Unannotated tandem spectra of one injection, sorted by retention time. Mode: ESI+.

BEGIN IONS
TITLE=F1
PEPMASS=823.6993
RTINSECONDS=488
821.016 4
764.593 100
640.600 52
618.618 2
600.608 2
146.981 2
END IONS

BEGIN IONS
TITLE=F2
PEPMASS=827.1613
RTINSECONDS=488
827.160 45
825.027 2
823.664 4
809.686 3
797.622 2
768.607 3
767.608 1
764.593 9
640.602 10
618.620 1
600.610 1
185.076 2
184.073 100
125.000 1
END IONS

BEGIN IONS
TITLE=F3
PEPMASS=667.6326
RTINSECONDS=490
665.486 5
649.635 34
632.560 6
312.298 100
311.296 87
300.289 4
END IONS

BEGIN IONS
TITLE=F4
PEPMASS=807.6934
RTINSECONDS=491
807.695 100
801.699 1
748.623 23
748.564 5
748.502 2
747.499 1
624.628 7
624.572 3
624.505 2
618.614 1
602.529 1
600.611 1
594.622 1
185.079 1
184.074 8
END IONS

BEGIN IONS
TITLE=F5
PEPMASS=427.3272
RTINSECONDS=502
427.329 100
418.822 9
418.324 25
406.334 2
397.796 2
392.389 1
344.987 5
324.326 2
315.258 4
264.268 12
262.249 1
240.031 2
222.020 6
185.117 9
184.070 2
180.955 4
162.945 16
118.919 2
104.995 1
104.109 2
93.071 1
82.068 1
END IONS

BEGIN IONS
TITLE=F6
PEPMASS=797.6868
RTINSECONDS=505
797.693 100
795.148 1
738.617 2
738.573 1
738.545 1
656.622 1
616.628 1
614.622 1
265.272 1
264.267 2
185.076 1
184.073 17
END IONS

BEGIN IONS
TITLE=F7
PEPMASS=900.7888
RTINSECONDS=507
900.791 100
897.781 1
841.611 32
840.599 1
834.680 1
829.719 6
717.619 7
695.635 2
198.089 3
184.073 3
86.097 7
END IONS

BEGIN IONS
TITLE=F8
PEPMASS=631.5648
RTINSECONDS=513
613.612 36
601.613 11
369.392 3
283.282 3
282.280 4
281.267 10
280.264 15
265.272 20
264.268 24
263.256 76
262.253 100
251.256 6
250.253 9
END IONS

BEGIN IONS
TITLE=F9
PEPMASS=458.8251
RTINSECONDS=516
458.827 100
437.839 3
429.324 7
428.835 26
428.332 3
427.837 1
419.825 5
403.238 4
398.908 3
361.207 4
344.197 15
343.195 96
341.179 2
315.713 5
306.706 5
301.141 18
184.072 2
162.946 6
125.000 4
104.106 3
86.097 4
69.073 2
END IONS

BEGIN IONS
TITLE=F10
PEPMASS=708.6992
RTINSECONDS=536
708.698 100
706.451 1
706.304 1
691.590 1
690.679 1
632.636 5
631.559 1
607.389 1
603.532 7
575.502 6
549.486 2
521.458 1
491.410 1
463.381 1
437.358 1
435.347 8
411.346 11
409.330 10
407.316 3
264.269 1
263.236 1
59.062 15
END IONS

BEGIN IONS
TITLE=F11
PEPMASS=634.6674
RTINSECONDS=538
632.629 5
616.637 100
604.637 7
368.388 19
286.312 4
284.293 12
283.284 9
282.281 9
268.300 17
266.282 70
265.272 53
264.269 49
253.274 4
252.270 5
END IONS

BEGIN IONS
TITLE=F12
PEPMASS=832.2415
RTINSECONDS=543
832.242 100
829.909 1
815.219 1
773.509 21
772.611 7
686.644 2
649.517 19
627.534 2
577.126 2
503.107 4
429.089 4
415.036 3
400.988 1
355.070 27
341.017 3
299.062 2
281.051 7
266.998 1
221.084 4
185.076 3
184.072 16
146.981 1
END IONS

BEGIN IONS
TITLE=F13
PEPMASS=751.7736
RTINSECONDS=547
751.767 100
734.592 1
733.642 1
711.383 5
692.504 4
691.513 2
686.635 1
673.505 2
664.661 8
652.659 3
650.550 1
646.649 19
634.671 2
628.638 1
610.529 1
568.499 2
469.367 1
433.357 1
282.279 1
264.267 4
89.115 1
88.113 40
END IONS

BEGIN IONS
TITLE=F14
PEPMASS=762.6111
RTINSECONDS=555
762.604 100
745.635 1
702.602 5
680.622 82
601.518 3
573.489 8
547.471 2
545.456 6
519.440 6
491.410 8
465.394 16
463.377 3
343.260 2
185.076 2
184.073 21
END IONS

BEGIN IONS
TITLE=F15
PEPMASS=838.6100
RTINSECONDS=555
838.615 28
821.660 3
821.611 2
791.558 3
779.612 25
778.590 100
773.542 4
761.513 6
680.621 3
655.620 13
654.613 2
597.490 3
595.473 2
565.479 4
551.497 4
543.439 6
541.423 2
498.311 2
437.255 2
419.244 11
382.335 2
184.072 10
END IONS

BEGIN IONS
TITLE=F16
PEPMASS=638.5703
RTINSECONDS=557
636.624 5
621.632 14
621.310 49
620.663 100
603.526 13
582.251 5
565.249 8
509.183 11
370.393 12
369.390 10
368.388 14
339.294 6
335.177 14
311.295 18
309.275 4
283.316 5
283.266 11
270.307 18
270.292 8
269.300 33
268.297 36
57.072 5
END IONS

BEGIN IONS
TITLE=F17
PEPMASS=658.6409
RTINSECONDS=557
658.648 100
640.628 98
360.352 16
END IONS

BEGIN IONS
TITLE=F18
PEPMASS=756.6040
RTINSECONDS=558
756.608 100
754.211 1
754.144 1
714.601 2
696.587 41
680.630 1
633.551 1
502.500 1
500.478 1
474.471 1
427.321 1
416.311 2
415.304 1
397.291 3
373.262 1
360.351 2
355.251 7
337.242 17
264.268 1
262.251 1
236.241 1
184.072 3
END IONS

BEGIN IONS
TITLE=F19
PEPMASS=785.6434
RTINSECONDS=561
785.654 100
783.073 2
743.625 3
726.513 3
602.521 2
185.076 7
184.073 81
END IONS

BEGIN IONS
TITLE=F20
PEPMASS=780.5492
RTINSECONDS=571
780.553 100
778.028 1
763.642 1
763.620 1
745.622 3
721.545 1
721.480 14
597.487 11
575.507 2
493.342 1
465.395 1
184.073 2
146.982 2
END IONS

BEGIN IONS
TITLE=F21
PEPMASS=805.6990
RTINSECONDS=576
805.691 100
802.963 2
787.586 4
771.637 1
746.485 13
745.660 2
745.609 7
745.469 3
622.488 20
621.482 2
605.490 2
604.529 2
578.522 2
577.519 1
574.490 1
523.532 1
508.382 1
493.329 2
415.272 2
184.073 7
146.981 1
59.064 2
END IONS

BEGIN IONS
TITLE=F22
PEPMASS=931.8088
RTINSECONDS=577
931.807 100
928.775 1
914.783 1
895.733 8
895.666 1
873.682 2
872.670 1
871.677 2
871.640 2
846.658 1
59.062 3
END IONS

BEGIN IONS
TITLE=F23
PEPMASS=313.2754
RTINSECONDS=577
313.274 59
299.254 2
281.248 3
271.938 1
239.070 4
226.984 6
210.928 3
205.085 12
153.120 2
149.023 100
137.129 4
121.028 4
95.084 1
91.055 59
88.113 1
65.043 1
57.081 1
57.072 3
END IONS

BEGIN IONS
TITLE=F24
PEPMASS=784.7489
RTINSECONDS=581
784.757 42
782.049 7
725.502 6
601.514 4
502.495 6
264.268 9
185.076 2
184.072 100
END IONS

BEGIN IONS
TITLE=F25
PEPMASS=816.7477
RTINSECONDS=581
814.077 3
799.682 42
781.671 6
601.518 14
599.504 75
575.503 2
573.488 19
571.473 19
547.473 7
545.457 28
543.442 8
521.456 44
519.441 100
517.426 28
493.425 2
337.274 2
317.248 2
263.237 4
261.221 5
257.211 2
245.226 1
184.073 3
END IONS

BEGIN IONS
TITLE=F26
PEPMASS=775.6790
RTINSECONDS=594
775.680 100
757.773 1
757.669 10
715.733 3
715.620 1
603.530 7
577.516 6
575.499 9
549.486 5
547.473 6
521.454 3
520.710 2
519.441 11
495.439 13
493.423 9
285.249 1
184.074 10
END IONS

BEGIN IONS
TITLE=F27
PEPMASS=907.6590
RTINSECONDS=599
907.654 100
890.732 8
889.820 11
885.705 2
885.668 6
849.693 91
825.683 2
650.523 3
649.523 2
648.506 6
647.500 2
620.536 2
610.491 6
609.488 2
586.494 3
585.489 2
584.580 2
562.492 19
561.488 14
560.472 1
299.258 2
184.074 3
END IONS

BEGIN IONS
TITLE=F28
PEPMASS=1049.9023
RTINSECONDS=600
1049.899 100
1031.902 1
989.629 1
920.744 3
903.740 1
876.735 1
875.714 2
795.460 1
793.661 1
769.668 1
769.443 1
767.645 2
647.499 1
625.517 2
623.505 5
621.483 1
601.514 3
599.502 9
597.489 1
573.491 2
337.272 2
184.073 16
END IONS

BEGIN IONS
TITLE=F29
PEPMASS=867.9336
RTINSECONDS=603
612.892 17
611.883 45
601.519 20
599.509 27
597.468 24
589.516 27
587.504 20
578.530 17
575.511 62
573.491 53
565.507 25
564.798 61
563.799 35
561.489 56
559.473 44
550.557 31
550.493 31
549.491 29
547.472 57
535.475 100
533.453 24
263.230 29
END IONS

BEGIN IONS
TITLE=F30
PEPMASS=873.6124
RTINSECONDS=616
870.962 6
856.751 71
838.739 14
604.541 6
602.524 31
601.521 14
600.509 100
599.505 57
578.524 89
577.520 56
576.508 91
575.505 59
574.493 69
573.490 39
550.493 9
340.294 5
339.290 7
313.274 8
263.237 5
262.225 6
261.222 13
243.211 6
END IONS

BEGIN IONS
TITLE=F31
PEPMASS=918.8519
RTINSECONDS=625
918.864 51
615.899 6
614.896 100
614.624 8
613.892 78
612.886 7
264.268 7
END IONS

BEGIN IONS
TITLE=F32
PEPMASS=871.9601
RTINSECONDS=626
868.795 15
868.749 92
855.774 12
855.734 23
854.734 33
853.766 29
616.618 10
615.537 12
603.539 13
601.521 83
600.505 24
599.503 48
591.534 19
589.516 50
577.522 35
576.514 11
575.502 100
574.490 14
573.489 32
265.265 16
262.252 16
184.073 13
END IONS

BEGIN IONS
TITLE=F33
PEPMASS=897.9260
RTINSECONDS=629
883.775 100
880.753 11
879.779 10
865.765 18
627.534 24
617.635 20
616.631 10
615.622 17
615.533 12
605.555 13
603.529 8
601.519 54
600.504 11
599.502 45
577.517 23
576.509 14
575.506 11
543.477 10
289.252 10
269.223 8
265.270 21
264.268 18
END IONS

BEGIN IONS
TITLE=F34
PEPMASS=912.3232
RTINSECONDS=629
912.318 22
905.760 56
895.778 19
894.866 43
627.537 9
625.519 31
623.502 9
614.626 8
613.519 19
611.507 5
608.863 5
607.858 5
603.535 7
601.521 7
599.502 6
591.536 100
589.518 5
327.290 5
287.237 11
269.227 8
264.268 5
203.179 6
END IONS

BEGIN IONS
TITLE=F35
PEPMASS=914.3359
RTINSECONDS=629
914.327 99
897.789 35
896.874 29
650.645 9
634.650 26
632.633 25
629.553 16
627.535 20
626.526 6
617.550 77
615.535 100
613.520 6
612.886 13
611.878 22
610.873 37
609.868 35
603.535 8
601.520 82
593.542 18
592.537 20
591.533 17
589.520 19
END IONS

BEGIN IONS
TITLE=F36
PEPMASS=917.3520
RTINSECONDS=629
917.350 100
914.800 1
900.877 1
899.898 1
647.510 1
635.504 1
620.561 1
619.558 1
618.547 2
617.549 1
614.897 3
613.892 37
613.522 1
612.886 66
611.879 7
END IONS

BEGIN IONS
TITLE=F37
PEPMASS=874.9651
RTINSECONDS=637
871.953 2
859.774 2
857.763 11
839.751 2
603.535 16
602.523 4
601.521 98
579.533 2
578.520 3
577.520 90
576.507 5
575.504 100
573.656 1
573.491 2
339.287 2
313.275 2
265.252 2
263.237 3
247.243 1
245.225 2
END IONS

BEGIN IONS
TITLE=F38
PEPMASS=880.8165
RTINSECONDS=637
880.818 100
877.982 1
863.785 2
625.517 1
607.549 15
606.546 20
605.544 14
604.539 4
603.537 11
599.503 1
583.548 1
582.546 3
581.533 19
580.530 34
579.527 29
578.521 12
577.521 15
576.506 1
575.507 4
265.254 2
247.242 1
239.238 1
END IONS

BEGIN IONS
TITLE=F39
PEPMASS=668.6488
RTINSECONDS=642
371.359 71
370.356 100
369.352 41
288.276 1
260.244 1
259.241 1
258.228 1
244.214 2
243.210 2
234.229 1
233.226 1
203.179 1
189.163 1
176.151 1
175.147 2
162.135 2
161.132 3
149.131 2
148.120 2
147.116 3
136.119 1
135.116 2
END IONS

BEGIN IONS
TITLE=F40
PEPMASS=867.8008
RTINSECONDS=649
867.807 100
611.559 3
608.573 1
605.551 2
594.554 3
593.552 1
585.546 2
583.529 2
580.540 20
579.536 11
577.520 2
566.523 4
565.521 3
END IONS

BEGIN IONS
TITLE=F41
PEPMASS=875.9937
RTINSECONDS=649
872.996 2
867.804 5
859.770 3
858.860 3
858.763 13
840.761 2
605.550 2
604.542 10
603.536 55
602.524 66
601.521 25
583.527 2
579.537 4
578.525 53
577.522 100
576.508 67
575.505 42
574.492 3
573.486 2
339.292 3
265.252 2
263.237 2
END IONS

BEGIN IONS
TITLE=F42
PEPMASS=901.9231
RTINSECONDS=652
898.919 4
887.807 6
887.760 3
884.894 6
884.778 18
866.769 5
629.537 4
628.535 8
627.527 3
605.556 12
604.536 55
603.534 67
602.522 100
601.615 3
601.517 52
600.509 8
591.538 3
578.525 5
577.518 7
340.287 3
339.286 4
265.254 6
END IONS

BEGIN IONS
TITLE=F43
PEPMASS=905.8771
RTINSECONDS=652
902.909 4
888.810 8
870.799 1
632.570 14
631.565 5
608.569 29
607.566 15
606.553 100
605.550 70
604.538 92
603.535 63
602.595 1
578.522 6
577.519 3
576.506 7
575.503 4
341.306 1
339.289 1
267.268 1
266.255 1
265.252 3
263.237 1
END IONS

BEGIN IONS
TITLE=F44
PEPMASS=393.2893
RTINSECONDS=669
376.262 6
333.951 2
333.146 1
332.948 6
327.228 2
291.974 2
287.893 3
281.163 7
280.159 12
263.152 3
262.148 3
218.976 2
169.043 9
168.036 7
167.032 6
151.027 35
150.026 70
149.023 100
122.034 2
121.028 9
88.115 1
71.091 3
END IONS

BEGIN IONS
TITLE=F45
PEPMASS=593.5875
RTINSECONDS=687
593.588 100
533.920 2
85.098 1
57.076 1
END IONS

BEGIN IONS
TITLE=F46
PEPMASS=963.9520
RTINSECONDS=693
960.792 2
946.890 3
692.665 3
690.648 77
689.644 27
664.632 100
663.629 45
662.616 55
661.613 21
634.584 3
606.554 49
605.551 27
578.522 63
577.518 43
END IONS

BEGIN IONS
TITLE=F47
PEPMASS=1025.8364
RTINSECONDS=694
1025.826 100
1009.859 9
1009.803 1
1009.758 1
967.866 51
966.679 2
965.872 1
965.710 2
965.581 1
943.858 1
796.134 1
726.639 5
602.516 3
184.068 1
END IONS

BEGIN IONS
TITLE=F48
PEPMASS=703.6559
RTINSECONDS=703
703.660 100
686.520 1
185.070 1
184.073 38
124.998 1
111.118 1
END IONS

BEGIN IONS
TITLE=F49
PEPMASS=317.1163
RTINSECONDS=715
317.115 100
299.162 5
298.903 2
282.253 2
274.974 6
271.167 2
259.088 2
258.251 2
257.246 3
257.140 2
256.965 17
256.886 2
214.952 2
200.976 2
197.046 3
174.011 2
167.144 2
128.952 2
98.976 3
88.113 2
80.949 3
57.072 2
END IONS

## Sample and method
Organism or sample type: Homo sapiens
Preparation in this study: Serum lipid extraction.
Run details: clinical group: secondary progressive multiple sclerosis; method: LC-QTOF positive mode; material: serum
Title: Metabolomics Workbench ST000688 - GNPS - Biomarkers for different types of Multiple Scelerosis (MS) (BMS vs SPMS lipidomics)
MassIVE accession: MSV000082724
